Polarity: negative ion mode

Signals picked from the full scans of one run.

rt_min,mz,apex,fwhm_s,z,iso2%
17.74,407.273,1.9e1,6,-,-
17.74,667.509,1.8e1,3,-,-
17.75,713.177,2.0e1,7,-,-
17.75,256.095,9.1e0,4,-,-
17.76,118.898,2.6e1,4,-,-
17.77,917.706,1.1e1,4,-,-
17.77,751.564,8.7e0,5,-,-
17.78,102.931,1.3e1,5,-,-
17.78,120.897,1.2e1,9,-,-
17.78,808.655,7.7e0,4,-,-
17.78,714.187,1.3e1,3,-,-
17.78,637.155,1.1e1,3,-,-
17.79,137.890,1.1e1,4,-,-
17.79,168.983,8.1e0,4,-,-
17.87,190.832,3.2e1,4,-,-
17.88,200.807,3.1e1,2,-,-
17.89,157.865,2.7e1,4,-,-
17.89,122.894,3.6e1,5,-,-
17.89,181.839,2.4e1,4,-,-
17.89,509.615,1.8e1,2,-,-
17.90,157.860,3.4e1,5,-,-
17.90,394.695,2.8e1,4,-,-
17.90,159.859,2.4e1,4,-,-
17.92,136.871,3.6e1,6,-,-
17.92,209.830,2.7e1,5,-,-
17.92,698.564,2.1e1,5,-,-
17.92,672.576,1.6e1,4,-,-
17.93,646.633,3.1e1,6,-,-
17.93,352.758,2.5e1,5,-,-
17.93,421.785,2.2e1,6,-,-
17.93,730.520,2.0e1,3,-,-
17.93,722.525,2.0e1,4,-,-
17.93,745.533,1.6e1,4,-,-
17.94,324.761,2.8e1,3,-,-
17.94,677.585,2.5e1,4,-,-
17.94,550.631,2.3e1,5,-,-
17.94,486.669,2.1e1,3,-,-
17.94,699.637,2.3e1,7,-,-
17.94,376.795,2.0e1,5,-,-
17.94,641.629,1.5e1,4,-,-
17.95,270.859,1.5e1,4,-,-
17.95,752.539,1.2e1,3,-,-
17.96,531.686,3.4e1,10,-,-
17.96,755.556,3.0e1,5,-,-
17.96,319.797,1.8e1,6,-,-
17.96,457.768,1.8e1,6,-,-
17.96,183.017,1.3e1,7,-,-
17.97,182.894,3.3e1,7,-,-
17.97,613.663,3.2e1,5,-,-
17.97,299.819,2.0e1,5,-,-
17.97,305.865,1.8e1,4,-,-
17.97,610.638,1.8e1,5,-,-
17.97,738.564,1.7e1,4,-,-
17.97,162.932,1.5e1,8,-,-
17.97,137.903,1.5e1,5,-,-
17.98,363.788,2.5e1,3,-,-
17.98,529.679,2.3e1,6,-,-
17.98,515.674,2.2e1,7,-,-
17.98,290.794,1.9e1,6,-,-
17.98,422.789,1.8e1,6,-,-
17.98,447.717,1.6e1,4,-,-
17.98,410.767,1.5e1,4,-,-
17.98,728.659,1.4e1,5,-,-
17.99,364.796,3.3e1,6,-,-
17.99,480.709,2.7e1,5,-,-
17.99,129.882,2.4e1,16,-,-
17.99,435.717,2.3e1,5,-,-
17.99,798.552,1.7e1,6,-,-
17.99,100.955,1.3e1,9,-,-
18.00,101.941,2.0e1,11,-,-
18.00,338.834,1.6e1,4,-,-
18.00,465.762,1.5e1,4,-,-
18.00,479.696,1.2e1,4,-,-
18.00,568.704,3.5e1,5,-,-
18.00,730.589,2.6e1,7,-,-
18.00,332.794,2.0e1,3,-,-
18.00,305.853,1.9e1,4,-,-
18.00,330.806,1.6e1,5,-,-
18.01,508.714,2.6e1,5,-,-
18.01,788.548,2.5e1,5,-,-
18.01,708.604,2.0e1,4,-,-
18.01,689.604,1.6e1,4,-,-
18.02,186.881,1.9e1,4,-,-
18.02,576.652,1.5e1,4,-,-
18.02,406.780,1.3e1,4,-,-
18.03,408.774,3.5e1,6,-,-
18.03,215.872,1.4e1,4,-,-
18.04,685.624,2.5e1,5,-,-
18.04,375.786,1.9e1,4,-,-
18.04,190.872,1.9e1,6,-,-
18.05,103.919,2.9e1,8,-,-
18.05,336.801,2.8e1,6,-,-
18.05,655.640,1.6e1,5,-,-
18.05,319.791,1.8e1,4,-,-
18.05,679.627,1.6e1,3,-,-
18.05,700.591,1.4e1,5,-,-
18.05,538.719,1.3e1,6,-,-
18.06,347.794,2.7e1,7,-,-
18.06,116.929,2.6e1,5,-,-
18.06,804.553,1.6e1,6,-,-
18.06,538.695,1.5e1,6,-,-
18.06,117.934,1.3e1,7,-,-
18.06,115.920,1.1e1,6,-,-
18.07,642.627,2.7e1,4,-,-
18.07,609.646,2.4e1,5,-,-
18.07,172.865,2.2e1,3,-,-
18.07,759.566,1.8e1,3,-,-
18.07,245.807,1.3e1,4,-,-
18.08,638.623,3.3e1,7,-,-
18.08,363.788,1.8e1,8,-,-
18.08,130.889,1.5e1,10,-,-
18.08,454.760,9.1e0,5,-,-
18.09,687.642,2.6e1,7,-,-
18.09,526.703,1.1e1,4,-,-
18.09,338.855,7.1e0,4,-,-
18.10,188.931,1.2e1,6,-,-
18.10,134.986,1.0e1,7,-,-
18.10,791.541,7.1e0,4,-,-
18.11,480.718,2.5e1,5,-,-
18.11,527.706,1.9e1,4,-,-
18.11,531.697,1.5e1,3,-,-
18.11,557.681,8.1e0,8,-,-
18.11,710.599,6.1e0,5,-,-
18.11,145.931,3.5e1,4,-,-
18.11,350.848,1.6e1,6,-,-
18.11,611.681,1.5e1,4,-,-
18.11,497.717,1.4e1,5,-,-
18.11,657.617,1.4e1,5,-,-
18.11,502.707,9.1e0,4,-,-
18.12,755.566,1.3e1,4,-,-
18.12,532.697,9.1e0,6,-,-
18.13,625.634,1.3e1,5,-,-
18.13,675.649,7.1e0,5,-,-
18.13,715.616,4.1e0,4,-,-
18.14,525.707,2.5e1,3,-,-
18.14,642.619,1.6e1,5,-,-
18.14,290.800,1.4e1,5,-,-
18.14,260.865,1.2e1,4,-,-
18.16,659.623,7.1e0,5,-,-
18.16,689.616,6.1e0,8,-,-
18.16,420.781,1.7e1,7,-,-
18.17,379.782,2.6e1,6,-,-
18.18,467.764,1.8e1,5,-,-
18.18,207.835,1.4e1,4,-,-
18.18,160.891,7.1e0,5,-,-
18.19,134.988,9.1e0,5,-,-
18.19,556.712,7.1e0,7,-,-
18.20,152.894,2.9e1,5,-,-
18.20,290.796,1.5e1,4,-,-
18.20,572.682,1.3e1,6,-,-
18.20,362.798,1.1e1,7,-,-
18.21,103.947,8.1e0,4,-,-
18.21,500.756,7.4e0,5,-,-
18.21,118.939,6.6e0,10,-,-
18.22,486.699,5.1e0,4,-,-
18.22,101.939,8.2e0,3,-,-
18.23,615.697,2.1e1,3,-,-
18.23,117.935,7.7e0,4,-,-
18.24,162.985,9.1e0,4,-,-
18.26,336.853,2.2e1,4,-,-
18.26,183.015,1.4e1,4,-,-
18.26,408.792,1.4e1,4,-,-
18.26,180.901,9.9e0,4,-,-
18.26,178.976,8.1e0,8,-,-
18.26,298.820,6.1e0,6,-,-
18.26,618.680,5.1e0,6,-,-
18.27,174.877,3.1e1,11,-,-
18.27,352.851,2.5e1,4,-,-
18.27,496.714,1.5e1,5,-,-
18.27,134.864,8.7e0,4,-,-
18.27,101.944,7.7e0,5,-,-
18.27,171.871,7.1e0,5,-,-
18.27,294.822,7.1e0,3,-,-
18.28,261.857,1.1e1,6,-,-
18.29,332.799,7.1e0,7,-,-
18.29,255.827,4.1e0,6,-,-
18.29,478.714,4.1e0,6,-,-
18.30,174.875,3.1e1,5,-,-
18.30,459.744,8.1e0,5,-,-
18.31,290.792,8.1e0,2,-,-
18.32,658.628,8.8e0,6,-,-
18.32,656.713,8.0e0,4,-,-
18.33,145.931,1.9e1,4,-,-
18.33,303.802,4.1e0,2,-,-
18.33,643.621,3.0e0,4,-,-
18.34,628.642,4.3e0,4,-,-
18.35,262.857,3.4e1,14,-,-
18.35,218.870,2.2e1,3,-,-
18.35,626.644,9.1e0,4,-,-
18.35,130.886,8.1e0,8,-,-
18.36,118.994,1.0e1,3,-,-
18.36,335.773,6.1e0,5,-,-
18.36,718.617,5.1e0,5,-,-
18.36,158.888,5.1e0,5,-,-
18.36,504.687,3.0e0,4,-,-
18.36,385.776,2.0e0,4,-,-
18.37,172.863,9.1e0,4,-,-
18.37,175.869,6.7e0,2,-,-
18.38,134.988,1.4e1,4,-,-
18.38,159.889,9.1e0,6,-,-
18.38,578.658,3.0e0,4,-,-
18.38,142.936,3.0e0,6,-,-
18.38,128.924,7.1e0,5,-,-
18.39,570.704,1.8e1,8,-,-
18.39,387.787,6.1e0,3,-,-
18.39,103.949,5.1e0,4,-,-
18.40,152.897,1.8e1,9,-,-
18.41,352.853,2.0e1,5,-,-
18.41,334.781,1.0e1,6,-,-
18.41,180.897,8.1e0,4,-,-
18.41,396.768,3.0e0,3,-,-
18.41,474.751,2.0e0,4,-,-
18.42,336.847,1.4e1,4,-,-
18.42,100.934,6.1e0,3,-,-
18.42,794.506,2.0e0,7,-,-
18.43,105.934,7.8e0,6,-,-
18.43,252.832,4.1e0,2,-,-
18.43,693.565,2.8e0,3,-,-
18.43,134.872,5.4e0,8,-,-
18.43,416.796,5.1e0,5,-,-
18.43,162.936,4.3e0,6,-,-
18.43,178.838,3.3e0,4,-,-
18.44,263.860,3.2e1,5,-,-
18.44,178.975,1.2e1,5,-,-
18.44,338.837,7.1e0,3,-,-
18.44,128.928,5.1e0,4,-,-
18.44,544.714,4.1e0,5,-,-
18.45,230.862,5.1e0,6,-,-
18.45,118.936,5.1e0,4,-,-
18.45,250.917,2.0e0,5,-,-
18.45,700.643,2.0e0,3,-,-
18.46,218.863,2.4e1,4,-,-
18.46,162.888,9.2e0,6,-,-
18.47,118.945,6.1e0,8,-,-
18.47,435.723,4.1e0,6,-,-
18.47,640.629,4.1e0,5,-,-
18.48,174.880,2.0e1,7,-,-
18.48,183.012,1.4e1,3,-,-
18.48,144.898,4.1e0,3,-,-
18.49,253.856,2.0e0,4,-,-
18.49,118.990,1.0e1,3,-,-
18.50,568.727,3.0e0,5,-,-
18.50,345.793,2.0e0,4,-,-
18.51,174.875,1.6e1,8,-,-
18.51,150.911,9.7e0,7,-,-
18.51,387.805,3.0e0,4,-,-
18.51,311.817,2.0e0,5,-,-
18.52,305.849,5.1e0,4,-,-
18.52,164.894,5.1e0,4,-,-
18.53,116.925,1.6e1,2,-,-
18.53,180.903,7.1e0,3,-,-
18.53,175.876,5.1e0,3,-,-
18.54,173.866,2.7e1,3,-,-
18.54,206.971,1.6e1,5,-,-
18.54,134.984,1.2e1,3,-,-
18.54,420.787,6.3e0,4,-,-
18.54,132.875,6.1e0,5,-,-
18.54,178.840,3.0e0,5,-,-
18.55,159.888,1.6e1,3,-,-
18.55,103.923,1.3e1,5,-,-
18.55,672.670,2.0e0,5,-,-
18.55,311.817,2.0e0,5,-,-
18.57,615.693,6.1e0,4,-,-
18.57,117.931,6.1e0,2,-,-
18.58,134.991,1.1e1,7,-,-
18.58,100.926,5.1e0,4,-,-
18.58,646.644,3.0e0,3,-,-
18.59,165.904,9.1e0,3,-,-
18.59,620.661,2.0e0,9,-,-
18.60,160.896,9.1e0,5,-,-
18.60,687.639,4.1e0,4,-,-
18.60,162.980,1.6e1,9,-,-
18.60,512.728,5.1e0,3,-,-
18.61,145.929,1.6e1,7,-,-
18.61,178.861,7.6e0,4,-,-
18.61,156.894,6.1e0,10,-,-
18.61,395.807,4.1e0,2,-,-
18.62,118.991,9.1e0,3,-,-
18.62,180.905,8.0e0,3,-,-
18.62,156.887,7.6e0,4,-,-
18.62,172.870,4.1e0,3,-,-
18.62,233.915,3.1e0,3,-,-
18.63,103.917,1.5e1,6,-,-
18.63,116.926,1.3e1,4,-,-
18.63,130.887,7.1e0,3,-,-
18.63,100.953,3.0e0,5,-,-
18.65,146.940,2.3e1,4,-,-
18.65,423.771,3.0e0,6,-,-
18.65,178.972,1.2e1,3,-,-
18.65,615.704,6.1e0,5,-,-
18.65,500.722,4.6e0,5,-,-
18.65,100.953,3.0e0,5,-,-
18.66,146.936,2.8e1,10,-,-
18.66,164.891,1.1e1,7,-,-
18.66,136.905,5.8e0,6,-,-
18.66,215.867,3.0e0,5,-,-
18.68,578.686,5.1e0,5,-,-
18.68,470.778,4.1e0,5,-,-
18.68,235.918,3.0e0,4,-,-
18.68,716.617,3.0e0,4,-,-
18.69,218.871,1.6e1,7,-,-
18.69,161.889,7.5e0,5,-,-
18.69,145.877,4.5e0,4,-,-
18.70,176.848,5.1e0,5,-,-
18.70,182.953,3.0e0,6,-,-
18.71,206.974,2.3e1,7,-,-
18.71,160.891,9.1e0,4,-,-
18.71,130.888,6.8e0,4,-,-
18.71,174.880,1.6e1,11,-,-
18.71,178.980,1.3e1,4,-,-
18.71,420.782,6.3e0,4,-,-
18.73,162.895,1.7e1,5,-,-
18.73,146.899,7.3e0,4,-,-
18.73,440.827,5.1e0,3,-,-
18.75,217.863,1.9e1,6,-,-
18.75,235.926,6.1e0,6,-,-
18.76,132.868,5.1e0,3,-,-
18.76,128.925,4.1e0,2,-,-
18.77,570.692,4.1e0,4,-,-
18.78,116.929,1.5e1,9,-,-
18.78,118.991,6.1e0,4,-,-
18.78,136.868,5.1e0,4,-,-
18.78,115.921,3.0e0,5,-,-
18.78,541.722,3.0e0,6,-,-
18.79,117.932,7.1e0,2,-,-
18.79,615.671,6.1e0,4,-,-
18.80,420.781,1.0e1,2,-,-
18.80,729.585,3.0e0,3,-,-
18.81,130.885,3.0e0,3,-,-
18.81,188.864,3.0e0,4,-,-
18.82,159.893,1.1e1,6,-,-
18.82,136.907,6.1e0,6,-,-
18.82,307.849,1.4e1,5,-,-
18.82,103.919,1.3e1,8,-,-
18.82,160.890,8.7e0,4,-,-
18.83,162.984,1.6e1,4,-,-
18.83,174.871,1.0e1,6,-,-
18.84,457.782,5.1e0,5,-,-
18.84,153.900,2.0e0,4,-,-
18.85,151.919,4.1e0,4,-,-
18.85,389.800,3.0e0,2,-,-
18.85,128.923,3.0e0,4,-,-
18.86,145.935,7.1e0,3,-,-
18.87,118.990,7.9e0,4,-,-
18.87,160.896,1.0e1,5,-,-
18.87,153.900,2.0e0,4,-,-
18.88,218.864,1.7e1,5,-,-
18.88,152.899,9.7e0,5,-,-
18.88,158.889,9.4e0,10,-,-
18.88,463.805,2.0e0,4,-,-
18.89,164.901,6.0e0,7,-,-
18.90,190.925,2.7e1,7,-,-
18.90,100.932,6.1e0,5,-,-
18.91,132.866,5.1e0,4,-,-
18.91,296.843,4.1e0,4,-,-
18.92,174.878,1.4e1,10,-,-
18.92,118.995,9.1e0,3,-,-
18.92,101.936,6.1e0,6,-,-
18.92,117.931,4.1e0,3,-,-
18.93,134.986,1.7e1,5,-,-
18.93,180.897,5.8e0,3,-,-
18.93,230.862,4.1e0,6,-,-
18.93,116.928,1.4e1,8,-,-
18.93,103.922,1.2e1,3,-,-
18.94,206.967,2.4e1,5,-,-
18.94,173.873,1.9e1,9,-,-
18.94,130.888,3.0e0,3,-,-
18.95,190.874,4.2e0,4,-,-
18.96,162.894,1.3e1,5,-,-
18.96,152.893,1.0e1,6,-,-
18.96,115.924,4.1e0,3,-,-
18.97,156.891,1.1e1,7,-,-
18.97,161.894,6.1e0,4,-,-
18.98,323.899,5.1e0,4,-,-
18.98,158.896,1.0e1,5,-,-
18.98,570.694,5.1e0,5,-,-
18.98,270.863,4.2e0,5,-,-
18.98,134.856,3.0e0,5,-,-
19.01,183.014,1.5e1,4,-,-
19.01,159.894,9.1e0,3,-,-
19.01,100.953,5.1e0,6,-,-
19.02,218.868,1.2e1,7,-,-
19.02,424.766,6.1e0,4,-,-
19.02,437.787,4.1e0,5,-,-
19.02,508.715,3.7e0,7,-,-
19.03,251.834,2.0e0,4,-,-
19.04,469.767,1.1e1,3,-,-
19.04,105.936,6.1e0,7,-,-
19.04,129.934,4.1e0,3,-,-
19.06,178.979,1.5e1,14,-,-
19.06,453.790,9.8e0,4,-,-
19.06,129.889,4.1e0,4,-,-
19.07,116.925,1.6e1,8,-,-
19.07,307.846,1.3e1,4,-,-
19.07,101.932,4.1e0,4,-,-
19.07,145.889,3.0e0,4,-,-
19.07,738.580,3.0e0,4,-,-
19.09,173.871,2.3e1,7,-,-
19.09,183.011,2.1e1,14,-,-
19.09,103.918,1.1e1,12,-,-
